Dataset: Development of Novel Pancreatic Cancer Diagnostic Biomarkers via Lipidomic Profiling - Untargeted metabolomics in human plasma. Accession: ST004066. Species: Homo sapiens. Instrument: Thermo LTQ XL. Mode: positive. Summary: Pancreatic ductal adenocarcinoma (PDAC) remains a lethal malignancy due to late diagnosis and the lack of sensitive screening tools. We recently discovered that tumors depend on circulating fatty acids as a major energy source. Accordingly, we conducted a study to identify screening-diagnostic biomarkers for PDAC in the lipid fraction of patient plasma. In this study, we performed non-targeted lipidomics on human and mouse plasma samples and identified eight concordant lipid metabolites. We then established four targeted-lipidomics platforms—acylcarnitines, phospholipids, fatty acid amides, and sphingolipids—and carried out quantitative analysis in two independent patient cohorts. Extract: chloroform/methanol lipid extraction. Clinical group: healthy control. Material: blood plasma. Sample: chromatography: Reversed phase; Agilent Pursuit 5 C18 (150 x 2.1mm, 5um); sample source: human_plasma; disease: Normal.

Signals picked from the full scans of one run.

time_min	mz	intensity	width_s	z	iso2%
8.82	149.116	1.7e5	7	-	-
8.82	104.114	1.6e5	10	-	-
8.83	369.350	3.0e5	12	-	-
8.83	466.496	2.6e5	6	-	-
8.87	276.215	1.7e5	6	-	-
8.94	813.681	4.7e5	28	1	-
8.94	787.665	3.6e5	14	1	-
8.97	185.092	1.1e6	13	-	-
8.97	143.045	7.6e5	13	-	-
8.97	115.014	3.5e5	13	-	-
8.97	100.998	3.0e5	13	-	-
8.98	157.062	3.2e5	7	-	-
9.10	157.061	2.0e5	6	-	-
9.13	83.046	4.3e5	28	-	-
9.19	171.098	2.1e5	30	-	-
9.31	463.445	4.1e5	11	-	-
9.37	104.114	1.7e5	16	-	-
9.52	391.282	2.4e5	18	-	-
9.52	276.215	1.8e5	14	-	-
9.52	149.116	1.8e5	17	-	-
9.52	279.158	1.5e5	10	-	-
9.55	260.192	3.0e5	47	-	-
9.61	115.014	3.3e5	15	-	-
9.62	100.998	2.8e5	9	-	-
9.71	801.681	3.0e5	14	-	-
9.71	171.098	2.2e5	18	-	-
9.98	270.314	2.8e6	24	1	-
10.02	536.574	5.6e5	13	-	-
10.03	258.278	7.4e5	35	-	-
10.17	494.528	4.0e5	5	-	-
10.22	286.309	6.3e6	20	1	-
10.28	494.563	6.0e5	37	-	-
10.28	157.061	2.6e5	10	-	-
10.43	815.696	3.4e5	11	-	-
10.69	650.642	3.3e5	10	-	-
10.73	672.624	3.1e5	8	-	-
10.73	260.192	2.2e5	61	-	-
10.97	298.345	2.2e5	5	-	-
11.24	282.174	2.2e5	15	-	-
11.73	158.963	3.5e5	91	-	-
11.80	226.950	3.8e5	64	-	-
11.88	258.278	8.6e5	94	-	-
11.94	522.558	4.1e5	11	-	-
11.98	544.541	2.8e5	7	-	-
12.00	90.976	3.1e5	38	-	-
12.00	195.035	2.5e5	67	-	-
12.25	309.202	1.8e5	17	-	-
12.44	260.192	1.8e5	7	-	-
12.59	367.334	3.9e5	14	-	-
12.81	287.312	2.2e5	23	-	-
13.00	369.350	2.8e5	9	-	-
13.01	690.615	2.6e5	15	-	-
13.06	695.571	2.9e5	28	-	-
13.10	369.349	2.4e5	3	-	-
13.15	195.035	2.1e5	3	-	-
13.30	195.035	2.2e5	10	-	-
13.50	369.350	2.8e5	8	-	-
13.60	287.312	2.9e5	40	-	-
13.87	171.098	3.4e5	407	-	-
13.95	281.171	1.8e6	270	-	-
13.95	369.350	4.4e5	35	-	-
13.95	645.556	3.3e5	28	-	-
14.01	282.174	2.6e5	126	-	-
14.17	410.470	3.4e5	20	-	-
14.20	533.524	7.8e5	14	1	-
14.21	550.590	3.2e5	9	-	-
14.22	572.571	2.7e5	6	-	-
14.23	90.976	3.8e5	137	-	-
14.30	157.081	7.5e5	399	-	-
14.30	226.950	7.3e5	124	-	-
14.30	158.963	5.2e5	129	-	-
14.34	353.264	2.3e5	15	-	-
14.36	195.035	2.2e5	17	-	-
14.61	282.174	2.4e5	29	-	-
14.67	260.192	1.9e5	5	-	-
14.75	666.616	2.7e5	66	-	-
15.31	369.349	6.7e5	49	-	-
15.66	671.571	4.0e5	77	-	-
15.70	282.174	2.1e5	28	-	-
15.80	260.192	2.2e5	51	-	-
16.22	260.192	2.0e5	19	-	-
16.58	260.192	2.1e5	5	-	-
16.70	309.202	1.9e5	8	-	-
16.71	522.594	2.9e5	38	-	-
16.91	282.174	2.4e5	61	-	-
17.14	115.014	4.0e5	409	-	-
17.14	185.092	1.3e6	410	-	-
17.14	209.051	6.5e5	496	-	-
17.15	143.045	9.2e5	410	-	-
17.15	438.501	4.6e5	33	-	-
17.15	157.061	3.9e5	405	-	-
17.16	100.998	3.4e5	409	-	-
17.31	195.035	6.4e5	20	-	-
17.55	90.976	2.8e6	16	-	-
17.58	83.046	4.2e6	15	-	-
17.58	226.950	4.1e6	15	-	-
17.58	158.963	3.3e6	15	-	-
17.58	157.082	9.7e5	38	-	-
17.58	294.937	9.4e5	15	-	-
17.58	362.924	6.9e5	15	-	-
17.68	220.933	5.0e5	4	-	-
17.73	152.946	5.7e5	4	-	-
17.74	135.101	6.7e5	17	-	-
17.77	205.073	1.8e7	7	-	-
17.77	145.016	1.5e7	7	-	-
17.77	191.022	2.8e6	7	-	-
17.77	177.042	1.6e6	7	-	-
17.77	274.974	1.5e6	6	-	-
17.77	163.027	7.7e5	2	-	-
17.79	129.039	2.1e6	6	-	-
17.80	189.096	1.0e7	6	1	14
17.80	161.065	1.8e6	6	-	-
17.80	206.077	1.3e6	7	-	-
17.84	121.121	3.0e7	28	-	-
17.90	152.946	4.0e5	22	-	-
18.02	121.121	3.3e7	36	-	-
18.02	103.111	1.6e7	43	-	-
18.49	152.946	2.8e5	9	-	-
18.59	199.168	3.8e5	42	-	-
18.66	171.098	2.8e5	3	-	-
18.78	121.121	3.1e7	41	-	-
18.95	152.946	3.4e5	3	-	-
19.23	121.121	3.1e7	6	-	-
19.23	171.098	3.2e5	4	-	-
19.26	152.946	3.0e5	4	-	-
19.42	171.098	3.3e5	14	-	-
19.45	121.121	3.2e7	17	-	-
19.54	152.946	3.3e5	16	-	-
19.73	171.098	3.7e5	22	-	-
19.83	152.946	3.1e5	8	-	-
